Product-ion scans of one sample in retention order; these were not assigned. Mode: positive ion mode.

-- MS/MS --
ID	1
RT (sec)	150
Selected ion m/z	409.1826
mass      INTENSITY
===================
407.1891  1000
409.1847  340
349.1842  116
365.0940  10

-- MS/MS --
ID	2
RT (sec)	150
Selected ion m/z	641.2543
mass      INTENSITY
===================
371.2282  1000
89.0601   231
372.2304  174
133.0858  153
156.0111  124
271.0276  118
177.1150  61
373.2320  42
272.0362  31
283.1757  30
265.1635  26
221.1464  24
327.2002  19
87.0415   18
621.2824  18
239.1489  16
376.2147  15
90.0649   15
607.9995  15
371.1243  14
134.0905  14
361.0170  14
177.0908  13
276.1343  13
445.9401  13
124.9989  12
362.9888  12
504.3030  12
486.1076  12
599.1749  12
617.9758  12
535.9950  11
550.4294  11
583.2652  11
598.7227  11
319.0084  11

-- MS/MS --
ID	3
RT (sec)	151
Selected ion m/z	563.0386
mass      INTENSITY
===================
293.0143  1000
294.0153  147
481.2565  131
295.0086  76
482.2643  68
271.0343  56
311.0226  41
556.6843  34
344.9999  30
326.9860  26
417.0629  24
247.0621  22
235.7865  21
210.9882  20
202.1300  20
195.9415  19
253.9849  19
393.2278  19
156.0090  18
263.1067  18
428.6816  18
312.0305  18
290.0070  17
502.9390  17
523.9551  17
354.9690  16
495.9541  16
191.0308  15
318.1633  15
346.0100  15
449.1594  15
467.7096  15
249.0992  14
393.9612  14
445.7600  14
470.9048  14

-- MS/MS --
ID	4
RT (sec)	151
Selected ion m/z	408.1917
mass      INTENSITY
===================
408.1919  1000
349.1833  582
350.1811  93
349.1379  25
351.1962  24

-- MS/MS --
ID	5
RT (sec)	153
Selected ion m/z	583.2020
mass      INTENSITY
===================
583.1985  1000
463.2518  322
483.2692  117
481.2352  112
314.9922  98
468.9601  93
217.0856  90
440.7934  88
156.0121  80
251.0775  80
315.1350  80
364.0826  80
414.1007  77
323.1049  74
311.1028  72
361.0097  69
528.2083  69
199.0025  66
363.0642  66
481.2976  66
484.2534  66
142.9795  61
446.2228  59
576.1651  59
209.1150  56
279.1012  56
520.6694  56
293.0118  53
321.1961  53
425.0816  53
470.9601  53
393.2019  51
239.0163  48
334.9428  48
343.9050  48
487.0749  48

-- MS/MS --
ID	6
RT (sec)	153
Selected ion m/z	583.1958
mass      INTENSITY
===================
583.1980  1000
328.9468  114
459.1293  107
463.2505  97
558.0529  92
201.1251  87
465.0952  77
482.2617  74
483.2597  72
252.0320  65
429.9052  62
442.6690  62
503.9668  62
460.1175  57
193.0515  55
464.2597  55
375.0696  52
567.2636  52
183.1111  50
188.0711  50
188.9144  50
313.1078  50
569.2835  50
154.0483  47
310.9530  47
314.0341  47
387.1223  47
179.0435  45
227.0953  45
109.0055  42
233.0674  42
486.0772  42

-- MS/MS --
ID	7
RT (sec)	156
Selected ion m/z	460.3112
mass      INTENSITY
===================
460.3122  1000
415.2528  428
443.2109  140
177.1150  107
133.0915  105
416.2616  92
103.0410  66
131.0283  61
309.0119  61
440.1850  61
200.1315  57
361.0125  57
123.1150  55
417.2536  53
175.0513  48
171.0789  44
278.9346  44
225.0498  42
299.2212  42
203.0388  39
177.0709  37
176.8849  35

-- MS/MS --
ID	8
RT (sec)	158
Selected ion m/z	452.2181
mass      INTENSITY
===================
452.2184  1000
393.2096  470
394.2124  63

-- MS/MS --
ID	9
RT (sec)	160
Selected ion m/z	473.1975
mass      INTENSITY
===================
473.1928  1000
269.0250  159
331.2119  134
417.8297  107
295.1370  104
414.3037  104
433.2089  104
287.7806  101
211.0337  98
265.1013  91
217.1185  85
313.9289  85
284.1299  82
287.1493  79
207.0990  76
226.0668  73
309.1405  73
352.9317  70
377.8437  70
442.9101  64
470.9445  64
210.1516  61
428.1282  61
454.1876  58
327.2273  55
285.1297  52
266.0500  49

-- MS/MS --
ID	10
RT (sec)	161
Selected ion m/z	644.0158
mass      INTENSITY
===================
644.0128  1000
564.3619  195
641.0054  195
518.6305  98
133.0935  93
435.0029  93
213.0434  91
610.6619  82
625.8577  80
403.1238  73
189.1679  71
590.1259  71
165.1041  69
303.1199  67
453.8832  67
557.0703  67
476.9855  62
481.2598  60
641.9838  60
333.8446  55
475.0160  55
546.8376  55
566.9915  55
587.1084  55
145.0905  53
386.9124  53
400.9998  53
517.9971  53
603.1550  53
131.9516  51
409.0101  51
251.0980  49
296.1155  49
530.1678  49
548.3287  49
583.1052  49

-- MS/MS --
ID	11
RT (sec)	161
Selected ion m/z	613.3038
mass      INTENSITY
===================
613.3054  1000
182.1135  144
596.3882  111
533.9130  108
87.0995   105
243.1273  105
262.9766  105
549.2914  98
278.9939  95
337.9412  95
533.1160  95
241.0429  92
209.0445  89
461.2245  89
481.2599  89
611.2893  89
569.3133  85
214.0652  82
518.9819  79
519.2244  79
585.2067  79
254.1802  75
286.1115  75
338.9868  75
276.9127  72
328.0689  69
549.9540  69
578.0869  69
594.2778  69
192.1150  66
504.8715  62
415.9488  59
584.5394  59
588.0798  59
324.9139  56
452.2616  56

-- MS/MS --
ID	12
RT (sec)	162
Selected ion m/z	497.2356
mass      INTENSITY
===================
497.2361  1000
495.2431  477
487.5104  25
249.0654  19
193.0356  18
351.0255  18
407.1945  18
482.3166  18
261.0775  16
454.8584  16
183.0995  15
495.1337  15
341.1086  14
418.4033  14
426.2155  14
364.9816  13
480.2479  13
280.9764  13
226.1295  12
453.2136  12
158.9451  11
393.2066  11
84.9581   11
229.0486  11
214.9784  10
494.6719  10
418.2361  10

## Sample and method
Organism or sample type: Homo sapiens
MS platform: maXis impact HD
Extract: 90% ethanol-water
Method: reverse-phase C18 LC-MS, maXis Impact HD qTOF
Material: stool (fecal swab)
Project: American Gut Phase 1 - Metabolomics
